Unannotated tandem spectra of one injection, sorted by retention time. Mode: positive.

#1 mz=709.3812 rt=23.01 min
673.3918 = 100, 691.4026 = 76, 655.3780 = 41, 315.1929 = 40, 692.4023 = 32, 674.4008 = 29, 672.3971 = 20, 692.4861 = 18, 690.3962 = 17, 656.3879 = 16, 333.1995 = 15, 654.3725 = 14, 203.0684 = 12, 315.2460 = 11, 672.4877 = 11, 693.4044 = 11, 341.2086 = 10, 247.0763 = 9

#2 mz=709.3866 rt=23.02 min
691.3903 = 100, 673.3938 = 96, 655.3779 = 65, 692.4017 = 51, 674.3986 = 47, 315.1957 = 45, 672.3870 = 26, 221.0776 = 22, 333.2118 = 22, 656.3843 = 17, 341.1892 = 16, 247.0796 = 13, 561.2938 = 13, 675.3934 = 12, 610.3724 = 11, 693.3865 = 11, 654.3846 = 11, 203.0718 = 11

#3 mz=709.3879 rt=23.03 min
691.3917 = 100, 673.3843 = 96, 655.3828 = 52, 692.3890 = 45, 674.3932 = 36, 315.2021 = 30, 221.0824 = 25, 672.4136 = 23, 333.2121 = 21, 656.3845 = 20, 690.4025 = 17, 675.4073 = 13, 693.4371 = 12, 316.1994 = 12, 247.0734 = 12, 203.0730 = 10, 654.3840 = 9, 690.5225 = 9

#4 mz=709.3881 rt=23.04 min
673.3893 = 100, 691.3969 = 86, 315.1906 = 45, 655.3784 = 42, 692.4062 = 38, 674.3866 = 38, 656.3902 = 22, 221.0833 = 20, 672.3963 = 18, 654.3898 = 17, 333.2016 = 13, 316.1962 = 11, 693.4004 = 11, 675.4205 = 11, 690.4005 = 10, 672.7544 = 8, 203.0701 = 7, 657.3699 = 7

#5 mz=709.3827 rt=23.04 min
673.3888 = 100, 691.4043 = 78, 655.3770 = 44, 674.3959 = 42, 315.2005 = 28, 692.4070 = 27, 656.3886 = 19, 690.3837 = 16, 692.4826 = 15, 672.4088 = 14, 654.3636 = 10, 316.1992 = 10, 359.1868 = 10, 221.0769 = 9, 333.2137 = 8, 675.4083 = 8, 203.0646 = 7, 247.0840 = 7

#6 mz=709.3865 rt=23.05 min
673.3873 = 100, 691.3992 = 83, 674.3911 = 46, 655.3834 = 43, 692.4034 = 31, 315.2007 = 29, 656.3644 = 23, 672.3987 = 22, 690.4068 = 17, 333.2014 = 16, 221.0761 = 15, 675.3988 = 11, 203.0738 = 10, 654.4208 = 10, 654.3633 = 9, 341.2000 = 9, 693.4265 = 8, 316.1919 = 8

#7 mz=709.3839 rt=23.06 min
673.3895 = 100, 691.3962 = 84, 655.3759 = 51, 315.1948 = 41, 674.3942 = 36, 692.3975 = 35, 690.4130 = 22, 656.3796 = 18, 672.3953 = 18, 221.0803 = 16, 692.4883 = 15, 654.3871 = 13, 333.2028 = 13, 675.3856 = 11, 247.0752 = 8, 203.0733 = 7, 316.1975 = 7, 675.4617 = 7

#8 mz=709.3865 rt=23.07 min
673.3862 = 100, 691.4014 = 89, 655.3801 = 58, 674.3994 = 41, 692.4036 = 41, 315.1927 = 39, 690.4135 = 26, 672.3880 = 24, 221.0822 = 21, 333.2086 = 20, 656.3798 = 18, 693.4137 = 13, 654.3689 = 13, 247.0746 = 12, 316.1929 = 11, 561.2548 = 11, 673.5467 = 9, 359.2041 = 9

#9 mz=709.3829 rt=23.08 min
673.3917 = 100, 691.4006 = 74, 655.3853 = 54, 674.3936 = 40, 315.1993 = 33, 692.4070 = 32, 672.3946 = 24, 656.3771 = 19, 359.2018 = 17, 690.3993 = 17, 654.3773 = 14, 316.1992 = 14, 221.0782 = 13, 333.2062 = 12, 675.3964 = 11, 341.2018 = 10, 561.2593 = 7, 203.0650 = 7

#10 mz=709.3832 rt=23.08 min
673.3859 = 100, 691.4011 = 88, 655.3809 = 65, 674.3845 = 51, 692.3937 = 37, 315.1931 = 33, 656.3824 = 25, 221.0779 = 21, 690.4067 = 21, 672.3818 = 21, 672.4284 = 19, 333.2063 = 14, 692.5076 = 14, 316.1961 = 13, 341.1899 = 11, 693.4006 = 10, 675.3982 = 10, 654.3980 = 10

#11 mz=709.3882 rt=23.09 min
673.3862 = 100, 691.3990 = 78, 655.3768 = 47, 692.4034 = 43, 315.1964 = 40, 674.3853 = 37, 672.3887 = 24, 690.4001 = 18, 654.3766 = 18, 221.0849 = 17, 656.3777 = 15, 693.3986 = 13, 656.4677 = 12, 247.0761 = 12, 675.4062 = 11, 333.2143 = 11, 629.4096 = 7, 341.1859 = 6

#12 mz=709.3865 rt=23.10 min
673.3872 = 100, 691.4052 = 99, 655.3849 = 48, 674.3903 = 46, 692.4042 = 41, 315.1998 = 29, 672.3881 = 22, 690.4114 = 21, 656.3776 = 20, 247.0796 = 17, 333.2003 = 16, 221.0804 = 15, 341.2016 = 14, 203.0709 = 13, 654.3881 = 13, 675.3909 = 12, 316.1979 = 12, 693.4043 = 9

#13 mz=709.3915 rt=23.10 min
673.3878 = 100, 691.4002 = 94, 674.3905 = 51, 655.3762 = 49, 692.3948 = 39, 315.1969 = 37, 672.3833 = 26, 656.3810 = 22, 690.3897 = 15, 221.0789 = 15, 316.2046 = 14, 333.2038 = 13, 654.4048 = 13, 693.4599 = 12, 692.5177 = 11, 247.0763 = 11, 693.4043 = 11, 203.0662 = 10

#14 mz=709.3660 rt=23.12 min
673.3948 = 100, 691.4105 = 78, 655.3822 = 45, 315.1953 = 44, 692.3987 = 41, 674.3962 = 38, 656.3935 = 22, 333.2036 = 22, 672.4006 = 22, 690.4053 = 22, 221.0813 = 11, 654.3853 = 10, 675.3898 = 9, 316.1970 = 9, 657.3456 = 8, 341.2005 = 8, 359.2030 = 7, 203.0691 = 7

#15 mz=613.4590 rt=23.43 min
335.2554 = 100, 333.2374 = 96, 595.4576 = 57, 337.3008 = 55, 261.2230 = 46, 123.1130 = 46, 297.2496 = 46, 259.2170 = 36, 259.2654 = 35, 133.0982 = 34, 81.0642 = 33, 489.3575 = 33, 123.0643 = 33, 215.1705 = 33, 241.1900 = 32, 275.2032 = 31, 197.1196 = 28, 336.2486 = 28

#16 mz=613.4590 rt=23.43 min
335.2565 = 100, 337.2793 = 62, 135.1178 = 55, 595.4751 = 53, 259.2115 = 48, 333.2515 = 48, 261.2292 = 46, 596.4594 = 40, 109.0963 = 39, 336.2587 = 36, 133.0981 = 34, 81.0608 = 32, 334.2397 = 32, 121.0967 = 32, 355.2760 = 29, 219.2142 = 28, 597.4653 = 28, 123.1163 = 28

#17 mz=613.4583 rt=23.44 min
335.2533 = 100, 595.4666 = 58, 333.2318 = 54, 337.2867 = 40, 259.2060 = 40, 123.1174 = 36, 261.2198 = 33, 121.0995 = 31, 109.1026 = 27, 336.2614 = 27, 596.4598 = 21, 263.2371 = 20, 317.2444 = 20, 159.1149 = 19, 349.2896 = 19, 241.1780 = 19, 137.1752 = 18, 95.0855 = 18

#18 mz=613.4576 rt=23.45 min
335.2581 = 100, 261.2150 = 90, 95.0866 = 66, 595.4499 = 61, 259.2049 = 57, 596.4729 = 49, 109.0977 = 43, 337.2806 = 43, 243.2193 = 39, 596.5301 = 35, 99.0764 = 34, 333.2455 = 34, 336.2626 = 33, 147.1136 = 32, 241.1951 = 29, 333.2893 = 29, 521.4474 = 28, 217.1908 = 27

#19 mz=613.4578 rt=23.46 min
595.4791 = 100, 335.2552 = 100, 337.2719 = 78, 259.2099 = 64, 261.2160 = 61, 596.4570 = 57, 95.0868 = 43, 336.2522 = 40, 147.1254 = 39, 109.0991 = 33, 489.3813 = 33, 319.2537 = 32, 81.0713 = 32, 241.1870 = 31, 93.0725 = 30, 333.2416 = 28, 543.4390 = 26, 531.4125 = 25

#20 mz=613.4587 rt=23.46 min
335.2605 = 100, 337.2715 = 53, 595.4691 = 52, 261.2269 = 37, 259.2074 = 29, 123.1148 = 29, 333.2375 = 28, 81.0676 = 22, 135.1181 = 20, 109.1012 = 20, 336.2627 = 20, 79.0535 = 19, 596.4540 = 19, 165.1161 = 18, 243.2114 = 18, 137.1315 = 17, 215.2278 = 17, 173.1328 = 16

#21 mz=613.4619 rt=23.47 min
335.2555 = 100, 337.2746 = 70, 261.2184 = 67, 596.4700 = 62, 121.0984 = 55, 259.2048 = 46, 521.4292 = 46, 333.2367 = 44, 595.4584 = 43, 336.2607 = 41, 263.2318 = 38, 109.1005 = 36, 503.3691 = 35, 333.2841 = 34, 123.1196 = 31, 159.1176 = 30, 95.0833 = 27, 161.1308 = 26

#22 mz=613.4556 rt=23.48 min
335.2568 = 100, 595.4628 = 44, 337.2635 = 34, 261.2262 = 27, 121.1004 = 26, 259.2127 = 26, 95.0874 = 26, 263.1628 = 19, 576.4431 = 18, 333.2501 = 18, 596.4919 = 17, 543.3859 = 17, 67.0557 = 17, 336.2606 = 15, 109.1018 = 14, 119.0790 = 13, 187.1490 = 13, 264.1726 = 13

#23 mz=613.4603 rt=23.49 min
335.2635 = 100, 337.2770 = 63, 595.4609 = 60, 259.2029 = 35, 313.2627 = 30, 338.2706 = 30, 109.0998 = 28, 147.1199 = 22, 123.1201 = 22, 95.0856 = 20, 261.2260 = 20, 135.1165 = 19, 189.1763 = 19, 241.1869 = 19, 261.2581 = 19, 81.0719 = 18, 159.1196 = 18, 333.2374 = 18

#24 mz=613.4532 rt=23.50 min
335.2590 = 100, 595.4728 = 54, 337.2715 = 50, 259.2042 = 39, 263.1629 = 37, 261.2240 = 32, 333.2474 = 32, 109.1005 = 29, 336.2622 = 24, 596.4696 = 24, 133.0988 = 22, 237.1873 = 21, 227.1828 = 20, 489.3436 = 20, 260.2412 = 20, 338.2590 = 18, 243.2153 = 17, 95.0840 = 17

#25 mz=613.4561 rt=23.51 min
335.2549 = 100, 333.2352 = 49, 259.2077 = 45, 261.2227 = 44, 313.2509 = 37, 337.2715 = 31, 595.4846 = 30, 529.3774 = 29, 596.4728 = 29, 336.2573 = 28, 149.1376 = 27, 173.1301 = 24, 147.1069 = 23, 309.2256 = 22, 109.1029 = 21, 263.1668 = 21, 347.2431 = 19, 263.2114 = 18

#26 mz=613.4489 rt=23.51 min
335.2553 = 100, 337.2714 = 78, 261.2220 = 49, 595.4761 = 45, 259.2097 = 41, 109.0999 = 36, 596.4626 = 34, 81.0730 = 33, 217.1956 = 29, 95.0856 = 26, 135.1150 = 26, 149.1298 = 25, 333.2638 = 23, 489.3598 = 22, 263.1624 = 21, 161.1302 = 21, 163.1472 = 21, 336.2664 = 20

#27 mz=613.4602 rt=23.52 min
335.2595 = 100, 595.4651 = 76, 261.2208 = 46, 337.2706 = 28, 147.1158 = 25, 333.2456 = 24, 336.2589 = 19, 263.1637 = 19, 279.2292 = 19, 213.1515 = 18, 95.0865 = 18, 109.1042 = 18, 503.4440 = 18, 334.2324 = 17, 121.1001 = 16, 338.2409 = 16, 163.1423 = 16, 313.2784 = 16

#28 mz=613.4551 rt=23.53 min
335.2631 = 100, 595.4690 = 46, 261.2189 = 45, 337.2728 = 44, 333.2484 = 37, 109.0993 = 33, 336.2618 = 29, 263.1690 = 22, 105.0673 = 21, 123.1169 = 20, 259.2169 = 19, 147.1151 = 19, 203.1828 = 19, 217.1989 = 18, 313.2875 = 18, 121.1020 = 16, 596.4738 = 16, 110.1030 = 15

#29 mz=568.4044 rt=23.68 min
476.3608 = 100, 175.1477 = 45, 477.3651 = 44, 119.0861 = 43, 135.1161 = 39, 145.1008 = 34, 338.2596 = 32, 159.1173 = 31, 133.1033 = 31, 157.1015 = 30, 209.1321 = 30, 173.1318 = 30, 171.1154 = 29, 107.0857 = 29, 223.1484 = 28, 147.1158 = 26, 211.1506 = 25, 187.1481 = 22

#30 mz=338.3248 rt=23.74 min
83.0852 = 100, 97.1005 = 83, 69.0693 = 57, 95.0850 = 44, 114.0912 = 42, 111.1166 = 39, 81.0686 = 33, 135.1160 = 31, 97.0655 = 31, 100.0748 = 31, 111.0782 = 31, 109.1015 = 28, 85.1013 = 27, 71.0861 = 26, 128.1053 = 26, 121.0997 = 25, 149.1315 = 24, 139.1127 = 22

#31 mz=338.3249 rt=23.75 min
97.1010 = 100, 83.0853 = 87, 69.0693 = 56, 81.0689 = 46, 114.0915 = 42, 100.0753 = 37, 95.0869 = 32, 71.0853 = 30, 109.1012 = 30, 125.0990 = 29, 121.0985 = 27, 111.1151 = 26, 97.0663 = 26, 135.1190 = 25, 128.1068 = 23, 123.1179 = 20, 111.0815 = 20, 85.1015 = 20

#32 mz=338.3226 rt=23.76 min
83.0863 = 100, 69.0701 = 93, 97.1012 = 84, 100.0763 = 53, 95.0866 = 52, 111.1164 = 50, 121.1000 = 46, 71.0846 = 37, 109.1009 = 37, 81.0698 = 35, 114.0919 = 34, 111.0806 = 31, 125.0987 = 24, 139.1146 = 23, 85.1023 = 22, 149.1367 = 22, 86.0608 = 22, 135.1168 = 21

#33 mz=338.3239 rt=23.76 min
83.0851 = 100, 69.0702 = 73, 97.1016 = 68, 95.0864 = 45, 111.1163 = 41, 81.0700 = 39, 100.0755 = 37, 71.0858 = 37, 135.1180 = 30, 97.0649 = 30, 114.0935 = 28, 85.1009 = 28, 111.0814 = 27, 121.1047 = 27, 149.1309 = 22, 128.1086 = 20, 107.0845 = 20, 123.1160 = 18

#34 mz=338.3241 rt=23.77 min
69.0696 = 100, 83.0863 = 71, 97.1016 = 61, 111.1168 = 61, 81.0703 = 43, 95.0871 = 35, 109.0993 = 33, 100.0763 = 32, 128.1067 = 31, 114.0943 = 28, 85.0998 = 28, 135.1188 = 22, 111.0806 = 20, 121.1029 = 18, 123.1179 = 18, 93.0694 = 17, 71.0876 = 17, 149.1319 = 17

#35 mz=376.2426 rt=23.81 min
293.1904 = 100, 302.1846 = 90, 292.1956 = 88, 275.1913 = 41, 209.1357 = 40, 219.1524 = 39, 256.1458 = 32

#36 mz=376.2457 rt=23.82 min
302.1888 = 100, 293.1888 = 63, 292.1968 = 31, 303.1862 = 27, 358.2538 = 25, 209.1244 = 22, 89.0602 = 21, 233.1166 = 17

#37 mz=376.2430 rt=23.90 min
302.1912 = 100, 293.1906 = 92, 292.2004 = 85, 209.1312 = 63, 358.2487 = 50, 218.1249 = 32

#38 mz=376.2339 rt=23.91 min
302.1841 = 100, 292.2025 = 53, 303.1909 = 37, 293.1908 = 26, 209.1366 = 21, 294.1988 = 20

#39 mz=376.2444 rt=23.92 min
292.2027 = 100, 293.1851 = 70, 209.1273 = 55, 302.1919 = 44, 358.2410 = 36

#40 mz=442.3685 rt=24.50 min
151.1120 = 100, 133.0997 = 59, 187.1360 = 32, 169.1215 = 30, 239.2389 = 26, 109.1028 = 19, 95.0858 = 18, 169.1485 = 17, 83.0831 = 14, 85.1017 = 13, 240.2772 = 12, 152.1211 = 11, 123.1170 = 10, 91.0527 = 10, 85.0626 = 9, 81.0722 = 9, 71.0872 = 9, 107.0841 = 7

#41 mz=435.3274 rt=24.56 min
179.1052 = 100, 161.0953 = 23, 107.0880 = 15, 180.1089 = 13, 133.1015 = 13, 93.0689 = 8, 135.1172 = 7, 376.2583 = 6, 105.0723 = 6, 91.0507 = 5, 121.0646 = 4, 109.1140 = 4, 178.1969 = 4, 257.2480 = 4

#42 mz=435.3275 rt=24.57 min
179.1072 = 100, 161.0953 = 22, 133.1053 = 20, 135.1158 = 17, 180.1118 = 14, 107.0875 = 14, 93.0705 = 7, 121.0631 = 6, 257.2560 = 5, 376.2534 = 4, 197.1223 = 4, 123.0669 = 4, 179.1760 = 3

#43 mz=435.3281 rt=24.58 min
179.1078 = 100, 161.0949 = 23, 107.0833 = 16, 135.1150 = 12, 133.0976 = 12, 180.1073 = 12, 197.1161 = 9, 93.0679 = 7, 91.0546 = 5, 151.1093 = 4, 121.0635 = 4, 95.0841 = 3, 135.1649 = 3, 134.1118 = 3

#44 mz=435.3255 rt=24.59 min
179.1060 = 100, 161.0976 = 25, 180.1137 = 17, 133.1006 = 15, 135.1188 = 15, 107.0856 = 13, 136.1414 = 5, 93.0704 = 4, 376.2703 = 4, 197.1181 = 4, 121.0684 = 4, 351.9253 = 3, 135.1594 = 3, 257.2539 = 3, 71.0841 = 3, 258.2874 = 3, 119.0897 = 2, 376.3174 = 2

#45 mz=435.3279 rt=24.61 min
179.1063 = 100, 161.0940 = 17, 107.0833 = 15, 133.0987 = 14, 180.1127 = 12, 135.1115 = 9, 121.0675 = 7, 197.1203 = 6, 93.0710 = 5, 239.1444 = 4

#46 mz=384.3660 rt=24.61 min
62.0609 = 100, 367.3610 = 28, 95.0873 = 15, 85.1025 = 13, 109.1002 = 12, 366.3715 = 12, 71.0866 = 11, 81.0686 = 8, 99.1173 = 7, 123.1226 = 6, 97.1028 = 6, 69.0696 = 6, 83.0867 = 5, 368.3677 = 5, 137.1310 = 5, 113.1325 = 3, 67.0542 = 3

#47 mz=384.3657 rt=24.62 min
62.0598 = 100, 85.1006 = 20, 367.3655 = 19, 71.0851 = 19, 95.0856 = 18, 366.3669 = 17, 81.0703 = 11, 109.1026 = 10, 99.1177 = 9, 368.3589 = 8, 83.0896 = 5, 97.0982 = 5, 69.0686 = 4, 123.1168 = 4, 111.1185 = 3, 86.1082 = 3, 96.0915 = 3, 139.1456 = 3

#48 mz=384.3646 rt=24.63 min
62.0601 = 100, 85.0997 = 19, 367.3621 = 18, 366.3748 = 15, 71.0853 = 15, 95.0872 = 13, 368.3615 = 12, 97.0986 = 10, 123.1169 = 7, 81.0684 = 7, 109.1012 = 7, 83.0889 = 7, 69.0697 = 6, 67.0545 = 5, 111.1162 = 4, 99.1200 = 3, 72.0891 = 3, 79.0503 = 3

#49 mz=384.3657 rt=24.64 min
62.0604 = 100, 367.3591 = 27, 71.0855 = 26, 366.3712 = 21, 85.1009 = 10, 95.0872 = 10, 81.0683 = 8, 109.1000 = 8, 63.0639 = 7, 368.3557 = 6, 97.1020 = 6, 83.0872 = 5, 67.0541 = 5, 69.0694 = 5, 99.1150 = 4, 123.1172 = 4, 113.1310 = 2

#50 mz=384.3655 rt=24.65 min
62.0600 = 100, 367.3553 = 34, 71.0853 = 26, 85.1011 = 23, 95.0843 = 21, 109.1032 = 17, 366.3709 = 16, 81.0690 = 15, 83.0850 = 11, 368.3625 = 9, 97.1010 = 8, 111.1162 = 6, 69.0693 = 6, 99.1167 = 5, 86.1051 = 5, 113.1324 = 4, 63.0623 = 4, 123.1225 = 4

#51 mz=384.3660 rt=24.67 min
62.0602 = 100, 367.3581 = 32, 71.0854 = 23, 366.3704 = 16, 95.0857 = 14, 85.1009 = 13, 109.1015 = 9, 81.0700 = 9, 97.1012 = 8, 368.3599 = 8, 83.0862 = 7, 99.1165 = 4, 123.1174 = 4, 69.0684 = 4, 111.1166 = 4, 63.0626 = 3, 67.0533 = 3, 57.0706 = 2

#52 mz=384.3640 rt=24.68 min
62.0604 = 100, 71.0849 = 25, 85.1006 = 24, 367.3608 = 20, 366.3710 = 19, 95.0858 = 16, 109.1012 = 14, 81.0705 = 11, 368.3671 = 9, 83.0845 = 7, 97.1024 = 7, 111.1161 = 6, 113.1315 = 6, 67.0530 = 4, 69.0683 = 4, 123.1162 = 4, 63.0612 = 4, 96.0895 = 2

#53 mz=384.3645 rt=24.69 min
62.0603 = 100, 367.3599 = 26, 366.3684 = 19, 85.1000 = 19, 71.0856 = 16, 95.0865 = 13, 109.1024 = 10, 83.0845 = 9, 368.3595 = 8, 81.0710 = 7, 97.1025 = 7, 99.1157 = 5, 111.1145 = 5, 69.0708 = 4, 63.0628 = 3, 67.0534 = 3, 123.1199 = 3, 113.1327 = 3

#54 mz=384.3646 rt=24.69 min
62.0602 = 100, 367.3583 = 23, 71.0857 = 21, 85.1016 = 16, 366.3723 = 15, 95.0864 = 14, 81.0700 = 9, 368.3615 = 8, 109.1031 = 7, 83.0852 = 5, 97.1012 = 5, 63.0638 = 5, 99.1175 = 5, 111.1164 = 4, 69.0713 = 3, 67.0535 = 3, 127.1457 = 3, 123.1157 = 3

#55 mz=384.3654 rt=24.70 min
62.0603 = 100, 367.3576 = 22, 366.3759 = 19, 71.0867 = 18, 85.1015 = 17, 95.0875 = 13, 109.1011 = 10, 81.0699 = 10, 368.3589 = 8, 83.0850 = 6, 123.1185 = 6, 67.0551 = 5, 97.1026 = 5, 63.0627 = 4, 99.1171 = 4, 111.1227 = 4, 69.0709 = 3, 137.1302 = 3

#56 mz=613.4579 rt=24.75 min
335.2494 = 100, 595.4772 = 69, 595.5402 = 60, 336.2487 = 56, 337.2658 = 56, 259.2070 = 55, 81.0647 = 43, 151.1088 = 40, 147.1147 = 38, 261.1817 = 38, 521.4318 = 36, 333.2401 = 36, 177.1872 = 35, 95.0860 = 33, 231.2048 = 33, 175.1428 = 31, 133.1051 = 30, 109.0968 = 29

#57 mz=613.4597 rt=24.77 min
335.2582 = 100, 337.2658 = 81, 173.1260 = 46, 335.3126 = 45, 261.2115 = 42, 81.0686 = 41, 175.1498 = 41, 259.2019 = 39, 149.1366 = 36, 133.1001 = 36, 595.4568 = 36, 516.4196 = 26, 521.4381 = 26, 233.1872 = 26, 132.0805 = 25, 491.4319 = 25, 135.1255 = 24, 334.3027 = 24

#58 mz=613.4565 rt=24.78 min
335.2590 = 100, 595.4752 = 96, 261.2236 = 91, 81.0674 = 89, 333.2431 = 79, 259.1991 = 68, 337.2774 = 67, 521.4172 = 64, 121.1036 = 61, 336.2574 = 60, 109.1023 = 55, 95.0853 = 51, 135.1167 = 51, 596.4916 = 49, 217.2052 = 47, 260.2567 = 46, 173.1324 = 44, 544.3950 = 42

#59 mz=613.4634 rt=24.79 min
335.2536 = 100, 337.2731 = 63, 123.1167 = 51, 595.4623 = 50, 67.0545 = 49, 149.1289 = 48, 259.2003 = 43, 333.2394 = 39, 191.1738 = 35, 147.1149 = 34, 261.2177 = 32, 596.4573 = 29, 121.1011 = 27, 241.2008 = 27, 558.3914 = 26, 260.2102 = 24, 489.3694 = 23, 161.1305 = 21

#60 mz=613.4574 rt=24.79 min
335.2567 = 100, 595.4742 = 81, 259.2023 = 75, 337.2721 = 65, 333.2347 = 59, 595.5287 = 51, 261.2279 = 47, 336.2635 = 46, 596.4744 = 40, 557.4080 = 38, 147.1204 = 35, 159.1121 = 34, 521.4122 = 33, 323.2647 = 33, 241.1989 = 29, 338.2583 = 29, 583.1669 = 29, 123.1201 = 29

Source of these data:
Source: Eremophila undulata
Acquired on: micrOTOF-Q II
Preparation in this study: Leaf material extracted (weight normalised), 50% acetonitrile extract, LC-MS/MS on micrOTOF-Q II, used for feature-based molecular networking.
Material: leaf extract
Setting: eremean
Phylogenetic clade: h14
Dataset: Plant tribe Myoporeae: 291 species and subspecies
